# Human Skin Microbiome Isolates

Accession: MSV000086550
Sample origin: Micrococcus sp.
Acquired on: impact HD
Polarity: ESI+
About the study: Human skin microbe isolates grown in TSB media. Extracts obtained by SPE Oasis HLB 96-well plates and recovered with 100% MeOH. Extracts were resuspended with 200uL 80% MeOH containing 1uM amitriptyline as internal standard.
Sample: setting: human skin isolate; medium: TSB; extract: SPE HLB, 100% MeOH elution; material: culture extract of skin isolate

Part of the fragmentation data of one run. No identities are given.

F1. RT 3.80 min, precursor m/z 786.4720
70.029 | 17
86.064 | 36
183.129 | 42
211.126 | 53
231.154 | 100
280.152 | 22
324.218 | 28
393.243 | 37
421.238 | 33
441.302 | 61
442.306 | 18
478.262 | 35
552.318 | 19
566.317 | 29
566.819 | 24
614.845 | 24
615.346 | 18
671.386 | 16

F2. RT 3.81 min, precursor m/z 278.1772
91.022 | 52
105.040 | 53
115.026 | 14
117.042 | 65
129.043 | 22
155.062 | 42
178.056 | 30
179.064 | 36
191.066 | 100
192.071 | 26
193.080 | 17
203.066 | 32
204.074 | 33
205.082 | 57
218.091 | 72
233.116 | 77
251.066 | 13
278.177 | 38

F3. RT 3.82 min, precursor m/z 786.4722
70.030 | 22
86.064 | 44
183.129 | 69
189.067 | 41
211.126 | 74
229.139 | 23
231.154 | 100
232.157 | 23
280.154 | 24
308.151 | 22
324.216 | 24
393.243 | 42
421.239 | 38
441.301 | 61
478.260 | 39
566.317 | 35
566.818 | 27
615.348 | 23

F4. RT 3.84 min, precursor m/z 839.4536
169.112 | 18
227.086 | 22
263.128 | 13
310.129 | 18
340.178 | 14
381.207 | 35
409.202 | 87
410.205 | 21
455.261 | 14
480.278 | 24
489.234 | 30
508.274 | 100
509.277 | 30
583.323 | 53
584.327 | 19
607.345 | 41
608.348 | 16
809.424 | 13

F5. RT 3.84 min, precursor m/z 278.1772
91.022 | 39
105.040 | 49
117.042 | 56
129.043 | 24
155.062 | 34
178.057 | 29
179.064 | 37
191.065 | 100
192.071 | 23
203.067 | 28
204.075 | 31
205.058 | 24
205.083 | 55
218.092 | 56
233.055 | 23
233.116 | 70
251.067 | 74
278.177 | 33

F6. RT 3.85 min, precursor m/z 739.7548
86.064 | 44
150.034 | 39
183.129 | 24
189.067 | 72
199.088 | 26
211.126 | 32
227.086 | 67
229.138 | 28
245.112 | 21
263.128 | 68
342.172 | 29
455.261 | 34
489.235 | 32
583.321 | 100
584.326 | 44
638.352 | 19
718.365 | 21
736.409 | 19

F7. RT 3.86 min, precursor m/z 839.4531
169.112 | 22
227.086 | 21
263.127 | 16
310.129 | 23
340.179 | 13
342.170 | 10
381.207 | 29
409.202 | 85
410.206 | 20
455.260 | 14
480.278 | 25
489.233 | 29
508.274 | 100
509.276 | 28
583.324 | 43
584.322 | 19
607.346 | 40
608.346 | 15

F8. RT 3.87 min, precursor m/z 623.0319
189.067 | 12
289.931 | 7
331.945 | 12
351.951 | 9
353.947 | 5
393.963 | 22
395.958 | 4
413.971 | 14
415.966 | 14
455.983 | 19
457.980 | 6
475.991 | 21
477.986 | 35
478.983 | 4
540.005 | 97
541.007 | 10
558.015 | 32
623.032 | 100

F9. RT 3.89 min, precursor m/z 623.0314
189.067 | 9
269.924 | 5
289.931 | 6
290.916 | 5
331.944 | 11
351.952 | 8
353.946 | 6
393.964 | 25
413.970 | 15
415.965 | 14
455.984 | 20
457.978 | 7
475.990 | 23
477.985 | 39
540.004 | 100
541.005 | 10
558.016 | 31
623.032 | 92

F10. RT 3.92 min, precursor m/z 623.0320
189.067 | 7
269.922 | 5
287.935 | 5
289.931 | 7
331.944 | 14
351.951 | 9
353.948 | 5
393.964 | 25
413.971 | 14
415.967 | 15
455.984 | 22
457.978 | 8
475.990 | 21
477.986 | 40
540.004 | 100
541.004 | 10
558.014 | 35
623.032 | 97

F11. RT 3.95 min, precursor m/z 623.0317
189.067 | 18
289.930 | 7
290.916 | 5
331.944 | 12
333.939 | 6
351.951 | 9
353.947 | 6
393.964 | 26
413.972 | 15
415.966 | 16
455.983 | 19
457.978 | 7
475.990 | 25
477.986 | 39
540.004 | 100
541.006 | 11
558.014 | 32
623.031 | 100

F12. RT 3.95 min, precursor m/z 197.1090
70.030 | 39
72.045 | 8
91.023 | 6
98.029 | 50
98.944 | 8
111.997 | 9
124.085 | 58
124.990 | 8
130.974 | 7
141.114 | 22
143.047 | 11
150.946 | 6
153.044 | 17
154.050 | 100
155.055 | 14
169.111 | 40
180.078 | 8
197.109 | 58

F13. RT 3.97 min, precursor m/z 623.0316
183.129 | 10
189.067 | 10
211.127 | 7
273.121 | 12
289.931 | 7
301.117 | 8
331.944 | 13
351.951 | 9
393.964 | 23
413.971 | 15
415.966 | 12
455.982 | 19
475.990 | 22
477.985 | 37
540.004 | 97
541.006 | 9
558.016 | 32
623.032 | 100

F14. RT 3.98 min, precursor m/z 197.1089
70.030 | 23
72.046 | 6
98.028 | 47
100.045 | 8
111.997 | 7
124.085 | 36
125.044 | 6
126.016 | 6
130.974 | 5
141.112 | 10
150.943 | 5
152.084 | 7
153.043 | 17
154.050 | 100
155.059 | 10
169.111 | 16
180.082 | 7
197.108 | 31

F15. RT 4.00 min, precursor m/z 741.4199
86.064 | 3
183.129 | 4
211.125 | 3
227.101 | 10
231.154 | 5
255.098 | 55
256.102 | 9
283.095 | 100
284.098 | 18
285.102 | 3
380.153 | 95
381.156 | 24
382.161 | 3
465.245 | 10
466.249 | 4
493.241 | 25
494.243 | 9
606.327 | 4

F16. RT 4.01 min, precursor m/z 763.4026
70.030 | 2
120.053 | 3
189.067 | 5
283.095 | 6
364.211 | 5
380.153 | 4
463.285 | 21
464.290 | 5
533.238 | 2
551.245 | 3
618.325 | 4
646.322 | 7
664.331 | 14
665.335 | 6
745.391 | 10
746.398 | 5
761.437 | 7
763.403 | 100

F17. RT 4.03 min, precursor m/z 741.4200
86.064 | 3
183.129 | 4
211.125 | 3
227.101 | 11
228.105 | 2
231.154 | 4
255.098 | 50
256.101 | 8
283.095 | 100
284.098 | 17
380.153 | 90
381.156 | 22
382.159 | 3
465.244 | 9
466.249 | 3
493.241 | 20
494.243 | 8
606.325 | 4

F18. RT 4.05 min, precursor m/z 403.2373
72.046 | 26
73.049 | 2
90.023 | 2
172.112 | 100
173.115 | 12
186.091 | 1
200.109 | 8
201.113 | 1
314.184 | 3

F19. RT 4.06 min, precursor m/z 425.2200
112.963 | 1
130.975 | 6
141.027 | 4
148.988 | 5
167.001 | 1
172.112 | 1
208.075 | 2
240.105 | 39
241.109 | 5
292.093 | 1
325.163 | 3
354.180 | 100
355.183 | 22
356.187 | 3
425.220 | 90

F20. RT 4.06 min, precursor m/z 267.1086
97.033 | 27
130.976 | 74
148.988 | 48
156.009 | 44
166.999 | 26
172.114 | 22
174.022 | 32
176.985 | 27
182.014 | 27
192.034 | 57
200.003 | 24
210.047 | 100
239.093 | 38
246.085 | 39
256.070 | 23
260.062 | 22
263.077 | 31
264.097 | 71

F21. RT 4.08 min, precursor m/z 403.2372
72.046 | 29
73.050 | 2
90.024 | 2
98.029 | 1
140.081 | 1
172.111 | 100
173.114 | 11
174.116 | 1
186.093 | 1
200.109 | 11
314.187 | 3
351.130 | 1

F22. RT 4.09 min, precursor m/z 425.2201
100.960 | 2
112.963 | 2
130.976 | 11
141.028 | 3
148.988 | 6
149.992 | 1
167.001 | 3
223.035 | 1
240.105 | 40
241.109 | 5
254.122 | 2
280.135 | 2
325.164 | 3
354.180 | 100
355.184 | 20
356.184 | 2
413.969 | 1
425.220 | 74

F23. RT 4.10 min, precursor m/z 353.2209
86.064 | 5
130.974 | 12
148.988 | 8
165.027 | 4
185.110 | 7
188.063 | 5
193.079 | 10
203.094 | 10
208.096 | 23
209.096 | 5
223.033 | 8
254.102 | 13
259.155 | 22
270.176 | 5
292.100 | 5
335.212 | 8
351.209 | 18
353.221 | 100

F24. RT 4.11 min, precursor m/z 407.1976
120.052 | 1
129.077 | 1
136.051 | 1
148.988 | 1
197.110 | 1
211.125 | 2
226.138 | 1
263.068 | 3
281.075 | 1
309.076 | 1
322.133 | 1
333.150 | 1
350.125 | 1
351.132 | 20
352.134 | 4
353.140 | 1
405.221 | 2
407.197 | 100

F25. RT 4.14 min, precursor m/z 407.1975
70.030 | 2
84.047 | 2
86.063 | 2
120.053 | 2
129.077 | 1
130.975 | 2
170.034 | 2
197.109 | 1
211.124 | 2
263.067 | 4
281.076 | 1
293.089 | 1
308.118 | 1
351.133 | 17
352.134 | 3
405.217 | 2
405.252 | 2
407.198 | 100

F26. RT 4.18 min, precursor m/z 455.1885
129.076 | 3
130.977 | 4
167.039 | 6
185.050 | 23
186.053 | 4
195.036 | 6
212.064 | 8
213.048 | 21
214.052 | 5
224.064 | 3
262.119 | 3
266.117 | 7
280.131 | 100
281.134 | 25
282.138 | 3
296.089 | 5
308.128 | 5
309.135 | 3

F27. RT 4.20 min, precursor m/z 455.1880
110.042 | 4
129.076 | 6
130.974 | 5
167.038 | 7
185.051 | 13
186.056 | 6
195.035 | 4
213.048 | 18
223.032 | 5
224.061 | 4
245.110 | 3
262.121 | 3
280.131 | 100
281.137 | 17
282.139 | 4
296.093 | 5
297.098 | 3
308.127 | 7

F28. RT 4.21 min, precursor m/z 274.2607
70.031 | 3
88.044 | 8
91.021 | 2
102.061 | 5
106.056 | 6
130.974 | 3
152.984 | 3
166.999 | 2
169.965 | 2
193.079 | 2
230.232 | 3
233.114 | 2
256.247 | 20
274.261 | 100

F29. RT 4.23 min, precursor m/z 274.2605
88.042 | 9
106.057 | 10
111.999 | 2
117.041 | 3
130.976 | 5
148.991 | 3
167.000 | 3
185.081 | 2
191.066 | 3
203.067 | 2
230.230 | 4
256.246 | 16
257.253 | 4
274.261 | 100

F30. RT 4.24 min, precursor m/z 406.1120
167.050 | 6
205.056 | 7
206.064 | 7
209.054 | 5
233.054 | 9
332.111 | 7
333.114 | 6
334.124 | 100
335.127 | 31
336.129 | 4
345.116 | 9
360.107 | 8
361.111 | 20
362.120 | 29
363.124 | 10
388.100 | 8
389.105 | 4
406.111 | 79

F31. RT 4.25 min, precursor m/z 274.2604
88.042 | 9
106.059 | 5
117.043 | 6
130.974 | 10
148.986 | 8
167.001 | 6
174.022 | 9
191.066 | 7
193.077 | 6
212.223 | 4
218.014 | 4
218.089 | 9
256.248 | 21
274.261 | 100

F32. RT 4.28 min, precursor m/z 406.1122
70.031 | 9
130.975 | 12
148.988 | 9
167.050 | 17
185.055 | 11
197.106 | 9
211.127 | 20
213.047 | 12
266.114 | 35
267.111 | 9
334.124 | 100
335.125 | 26
361.110 | 21
362.120 | 28
363.128 | 9
388.101 | 13
403.238 | 14
406.110 | 81

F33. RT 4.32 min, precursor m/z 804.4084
86.064 | 5
110.042 | 5
120.052 | 7
127.060 | 5
129.076 | 10
155.058 | 10
171.055 | 10
183.130 | 5
189.066 | 8
211.126 | 7
226.139 | 5
229.138 | 8
244.121 | 5
263.125 | 9
416.223 | 5
662.289 | 4
802.414 | 7
804.407 | 100

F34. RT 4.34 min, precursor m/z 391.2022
70.031 | 5
120.056 | 6
130.974 | 5
148.986 | 8
197.111 | 11
198.119 | 7
228.094 | 5
389.213 | 100
391.204 | 30

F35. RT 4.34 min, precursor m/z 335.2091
109.071 | 6
120.053 | 7
130.975 | 12
148.987 | 11
167.003 | 6
174.106 | 7
196.056 | 6
220.116 | 11
303.128 | 5
333.155 | 31
333.193 | 15
335.209 | 100

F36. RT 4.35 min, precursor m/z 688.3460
70.029 | 13
86.063 | 6
116.042 | 13
129.076 | 7
183.129 | 74
184.134 | 7
211.126 | 54
212.129 | 7
229.138 | 8
250.043 | 5
263.124 | 7
268.058 | 31
326.199 | 21
335.140 | 100
336.144 | 19
363.137 | 56
364.136 | 12
460.196 | 14

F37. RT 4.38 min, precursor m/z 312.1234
140.025 | 3
167.038 | 62
168.042 | 8
181.055 | 4
185.051 | 100
186.054 | 13
194.051 | 3
195.035 | 9
209.100 | 3
213.048 | 23
214.050 | 4
248.103 | 13
249.103 | 3
266.115 | 52
267.117 | 6
295.047 | 12
298.034 | 5
312.124 | 3

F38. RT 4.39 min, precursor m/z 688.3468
70.029 | 15
116.042 | 10
120.055 | 10
129.075 | 11
143.056 | 7
183.129 | 61
184.132 | 8
187.087 | 6
211.126 | 53
212.129 | 12
229.140 | 9
268.058 | 23
326.197 | 16
335.140 | 100
336.144 | 20
363.136 | 54
364.141 | 18
460.198 | 12

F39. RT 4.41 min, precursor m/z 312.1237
130.976 | 3
140.023 | 2
148.988 | 3
167.038 | 54
168.043 | 6
181.055 | 3
185.051 | 100
186.054 | 8
194.050 | 3
195.037 | 6
213.048 | 20
214.052 | 2
248.102 | 17
249.105 | 4
266.115 | 51
267.117 | 8
295.047 | 6
298.038 | 4

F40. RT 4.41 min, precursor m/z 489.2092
84.047 | 4
110.044 | 4
129.077 | 4
136.050 | 4
167.037 | 9
185.050 | 21
195.035 | 6
213.048 | 15
214.055 | 3
223.056 | 3
224.063 | 7
280.134 | 9
312.103 | 6
313.097 | 3
330.113 | 100
331.118 | 33
358.105 | 4
487.286 | 3

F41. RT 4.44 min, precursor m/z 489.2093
70.027 | 6
102.024 | 4
120.054 | 9
129.076 | 6
130.975 | 5
136.052 | 5
167.038 | 7
185.051 | 22
213.047 | 15
224.063 | 5
280.132 | 31
281.134 | 7
308.135 | 4
312.101 | 5
330.113 | 100
331.117 | 26
358.107 | 7
487.296 | 6

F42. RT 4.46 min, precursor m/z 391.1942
110.042 | 7
119.056 | 4
120.054 | 6
130.976 | 6
148.988 | 4
179.086 | 4
181.045 | 4
195.067 | 4
197.108 | 5
211.061 | 10
227.057 | 4
335.134 | 19
336.135 | 8
359.158 | 29
374.182 | 29
375.185 | 20
389.212 | 9
391.196 | 100

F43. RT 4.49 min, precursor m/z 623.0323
269.923 | 5
287.935 | 4
289.930 | 7
331.944 | 14
333.939 | 4
351.951 | 9
393.963 | 23
413.971 | 14
415.966 | 14
455.983 | 21
457.978 | 6
475.990 | 23
477.985 | 39
478.986 | 5
540.004 | 100
541.007 | 10
558.015 | 31
623.031 | 92

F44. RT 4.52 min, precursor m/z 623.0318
287.935 | 5
289.932 | 7
290.916 | 5
331.944 | 13
351.950 | 10
373.957 | 5
393.963 | 26
395.960 | 5
413.971 | 16
415.966 | 16
455.983 | 19
457.979 | 7
475.990 | 24
477.986 | 42
540.004 | 100
541.006 | 10
558.015 | 35
623.031 | 95

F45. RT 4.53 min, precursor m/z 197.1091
70.030 | 41
72.047 | 26
98.029 | 70
100.045 | 13
111.998 | 8
124.085 | 51
125.089 | 5
126.050 | 5
137.043 | 8
141.113 | 15
152.085 | 8
153.041 | 20
154.050 | 100
169.076 | 5
169.111 | 28
180.080 | 8
195.092 | 9
197.109 | 31

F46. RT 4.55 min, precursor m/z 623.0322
289.928 | 5
329.948 | 4
331.943 | 11
351.951 | 8
353.947 | 5
373.958 | 5
393.964 | 23
395.959 | 4
413.971 | 14
415.966 | 15
455.982 | 21
457.978 | 6
475.989 | 21
477.985 | 35
540.004 | 98
541.006 | 11
558.015 | 32
623.031 | 100

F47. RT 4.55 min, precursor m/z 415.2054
83.015 | 1
91.022 | 5
103.025 | 1
107.056 | 10
117.042 | 2
119.057 | 100
120.061 | 14
133.039 | 3
135.054 | 14
136.057 | 1

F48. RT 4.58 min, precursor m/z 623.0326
269.923 | 4
289.930 | 6
331.944 | 12
351.951 | 7
353.947 | 5
373.958 | 5
393.964 | 22
395.959 | 4
413.971 | 12
415.966 | 15
455.983 | 20
457.977 | 6
475.990 | 19
477.985 | 41
540.004 | 100
541.007 | 11
558.016 | 32
623.032 | 97

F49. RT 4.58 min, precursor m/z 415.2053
84.048 | 1
91.022 | 4
103.025 | 2
105.040 | 3
107.056 | 11
108.058 | 1
111.016 | 1
117.042 | 3
119.058 | 100
120.060 | 14
129.027 | 1
130.975 | 3
133.038 | 3
135.055 | 17
136.060 | 3
148.989 | 1
166.998 | 1
171.041 | 1

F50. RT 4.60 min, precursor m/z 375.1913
126.994 | 2
154.992 | 4
179.031 | 10
194.057 | 3
195.065 | 5
211.060 | 21
212.064 | 3
287.100 | 4
302.122 | 6
315.130 | 3
319.126 | 12
343.163 | 66
344.167 | 18
345.163 | 3
358.187 | 100
359.191 | 28
360.189 | 7
375.191 | 98

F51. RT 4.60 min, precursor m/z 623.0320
289.931 | 8
290.915 | 4
331.944 | 12
351.951 | 8
353.948 | 5
393.964 | 23
395.962 | 4
413.971 | 14
415.966 | 12
455.984 | 17
457.978 | 7
475.990 | 23
477.986 | 35
478.987 | 4
540.005 | 100
541.007 | 10
558.015 | 32
623.032 | 95

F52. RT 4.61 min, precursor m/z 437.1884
70.030 | 2
110.042 | 4
129.077 | 3
130.974 | 2
147.090 | 1
149.108 | 2
183.128 | 3
189.142 | 2
211.126 | 2
229.139 | 3
299.241 | 2
303.110 | 4
397.173 | 34
398.177 | 8
415.181 | 6
416.188 | 2
435.264 | 2
437.188 | 100

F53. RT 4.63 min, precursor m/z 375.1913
126.995 | 4
130.975 | 4
154.992 | 5
179.031 | 11
194.056 | 3
195.065 | 5
211.061 | 24
212.066 | 4
287.095 | 4
302.122 | 9
319.127 | 10
343.164 | 72
344.166 | 21
345.162 | 5
358.188 | 100
359.190 | 27
360.186 | 6
375.191 | 100

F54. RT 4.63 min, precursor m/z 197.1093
70.029 | 40
72.045 | 17
95.018 | 9
98.029 | 81
100.045 | 12
121.003 | 14
124.085 | 65
124.991 | 6
137.045 | 9
141.112 | 15
152.081 | 6
153.043 | 20
154.050 | 100
155.056 | 11
167.048 | 5
169.110 | 49
180.083 | 5
197.109 | 38

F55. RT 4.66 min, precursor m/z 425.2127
130.975 | 14
148.988 | 8
166.999 | 4
167.038 | 6
168.042 | 2
185.050 | 19
186.053 | 4
195.035 | 4
212.063 | 2
213.048 | 19
214.051 | 3
223.032 | 2
248.103 | 8
266.115 | 100
267.118 | 21
280.131 | 9
281.135 | 3
294.110 | 4

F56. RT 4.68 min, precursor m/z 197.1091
70.030 | 39
72.046 | 14
92.987 | 5
98.030 | 31
100.045 | 9
124.085 | 44
125.045 | 6
126.051 | 6
127.061 | 6
130.979 | 7
141.114 | 8
152.086 | 5
153.041 | 17
154.050 | 100
155.053 | 5
169.111 | 27
180.080 | 7
197.109 | 35

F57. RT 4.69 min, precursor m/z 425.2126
98.946 | 5
100.962 | 5
112.961 | 6
130.975 | 39
148.988 | 28
167.000 | 11
167.040 | 8
185.051 | 29
195.036 | 8
213.049 | 18
248.102 | 13
266.115 | 100
267.119 | 20
280.132 | 23
281.138 | 5
331.942 | 5
393.961 | 5
413.968 | 6

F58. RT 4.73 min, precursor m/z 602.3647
72.046 | 7
154.099 | 2
158.094 | 4
172.112 | 100
173.115 | 9
186.092 | 5
200.109 | 65
201.113 | 7
218.121 | 2
286.153 | 2
314.186 | 66
315.188 | 14
357.229 | 16
358.234 | 3
385.226 | 9
386.228 | 2
485.286 | 3
556.357 | 2

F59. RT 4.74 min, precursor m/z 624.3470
331.944 | 2
351.953 | 1
354.180 | 1
393.964 | 3
413.970 | 2
415.968 | 1
425.221 | 4
455.983 | 2
475.989 | 3
477.986 | 5
525.276 | 6
526.279 | 2
540.003 | 13
541.007 | 1
558.015 | 4
622.029 | 100
624.346 | 11

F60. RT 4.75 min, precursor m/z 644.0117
70.029 | 10
120.054 | 6
171.053 | 9
230.060 | 8
248.068 | 10
262.088 | 25
343.117 | 28
427.199 | 7
429.186 | 11
441.177 | 6
445.208 | 10
446.216 | 7
447.204 | 100
448.209 | 16
459.198 | 13
460.196 | 7
641.317 | 9
644.009 | 26

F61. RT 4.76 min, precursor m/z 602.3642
72.045 | 9
140.082 | 2
154.100 | 2
158.095 | 5
172.111 | 100
173.115 | 10
186.092 | 5
200.109 | 63
201.112 | 8
286.152 | 2
314.185 | 59
315.188 | 12
357.228 | 12
358.233 | 4
385.225 | 8
386.230 | 2
485.278 | 2
556.355 | 2

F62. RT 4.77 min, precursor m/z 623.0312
289.930 | 6
331.944 | 12
351.951 | 8
353.946 | 5
393.963 | 21
413.970 | 14
415.967 | 13
425.220 | 20
455.982 | 20
457.979 | 7
475.989 | 20
477.986 | 36
525.276 | 27
526.279 | 7
540.004 | 100
541.006 | 9
558.016 | 30
623.032 | 89

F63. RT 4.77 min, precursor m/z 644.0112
70.029 | 14
86.066 | 8
120.053 | 9
130.974 | 18
148.989 | 13
169.112 | 8
244.079 | 8
262.087 | 49
293.101 | 11
343.115 | 27
429.204 | 13
445.204 | 13
447.203 | 100
448.211 | 11
640.306 | 9
641.316 | 13
644.014 | 64

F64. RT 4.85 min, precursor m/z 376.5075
70.030 | 2
112.962 | 2
120.053 | 2
130.975 | 10
148.988 | 9
167.000 | 6
211.125 | 2
223.032 | 13
255.217 | 100
256.221 | 15
315.146 | 4
320.249 | 10
374.320 | 10

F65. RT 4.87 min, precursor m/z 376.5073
110.040 | 2
112.962 | 3
120.055 | 3
130.975 | 14
131.984 | 3
148.988 | 9
166.959 | 2
166.998 | 5
223.031 | 15
255.217 | 100
256.220 | 16
257.224 | 3
320.242 | 6
333.161 | 2
374.316 | 8

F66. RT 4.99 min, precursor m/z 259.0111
98.946 | 9
112.960 | 8
118.976 | 5
130.975 | 100
136.050 | 10
148.989 | 58
166.956 | 10
167.001 | 18
179.090 | 5
186.963 | 5

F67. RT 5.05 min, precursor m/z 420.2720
84.047 | 6
112.962 | 12
130.974 | 100
140.041 | 6
148.989 | 85
149.991 | 7
167.001 | 29
179.017 | 29
196.044 | 10
211.125 | 13
245.917 | 7
284.092 | 6
312.246 | 9
331.938 | 7
353.948 | 6
393.964 | 21
415.961 | 8

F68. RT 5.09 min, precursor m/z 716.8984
86.064 | 74
129.076 | 38
176.016 | 70
187.125 | 25
194.983 | 23
199.161 | 19
201.104 | 86
219.061 | 36
229.102 | 34
231.064 | 46
247.059 | 100
258.094 | 19
284.147 | 38
286.126 | 29
302.104 | 24
318.102 | 27
415.122 | 22
433.135 | 35

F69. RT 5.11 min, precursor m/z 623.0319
269.924 | 5
289.930 | 7
290.915 | 5
331.944 | 14
351.952 | 9
353.947 | 5
373.956 | 5
393.963 | 25
413.970 | 16
415.967 | 15
455.983 | 20
457.978 | 7
475.991 | 25
477.985 | 40
540.004 | 100
541.007 | 11
558.014 | 37
623.031 | 96

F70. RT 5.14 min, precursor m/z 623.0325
289.930 | 8
290.915 | 5
331.944 | 15
351.951 | 10
353.946 | 6
393.964 | 23
395.960 | 5
413.971 | 15
415.966 | 15
455.982 | 22
457.979 | 6
475.989 | 23
477.986 | 39
478.982 | 4
540.004 | 100
541.006 | 10
558.014 | 34
623.031 | 94

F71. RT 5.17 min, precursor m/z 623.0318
289.930 | 8
291.925 | 5
329.947 | 4
331.944 | 13
351.951 | 9
353.946 | 5
373.957 | 5
393.964 | 24
413.971 | 16
415.965 | 13
455.983 | 21
457.977 | 7
475.989 | 24
477.985 | 36
540.004 | 100
541.006 | 9
558.016 | 31
623.031 | 91

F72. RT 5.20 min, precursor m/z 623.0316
269.924 | 5
287.935 | 5
289.931 | 7
331.944 | 13
351.951 | 8
353.946 | 5
373.955 | 4
393.963 | 23
413.970 | 14
415.966 | 14
455.983 | 19
457.980 | 6
475.989 | 22
477.985 | 38
540.004 | 100
541.006 | 8
558.015 | 30
623.032 | 87

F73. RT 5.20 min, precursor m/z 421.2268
98.945 | 19
112.962 | 34
130.975 | 84
146.957 | 98
148.989 | 40
167.001 | 21
203.025 | 19
211.123 | 22
221.036 | 33
247.917 | 11
269.922 | 10
291.924 | 11
311.935 | 13
321.134 | 78
322.132 | 10
393.961 | 11
419.173 | 10
421.225 | 100

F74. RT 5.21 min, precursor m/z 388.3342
88.045 | 4
95.053 | 4
109.071 | 5
114.063 | 13
132.076 | 70
133.081 | 5
150.088 | 6
166.999 | 6
176.986 | 7
283.251 | 100
284.254 | 13
285.255 | 5
388.335 | 18
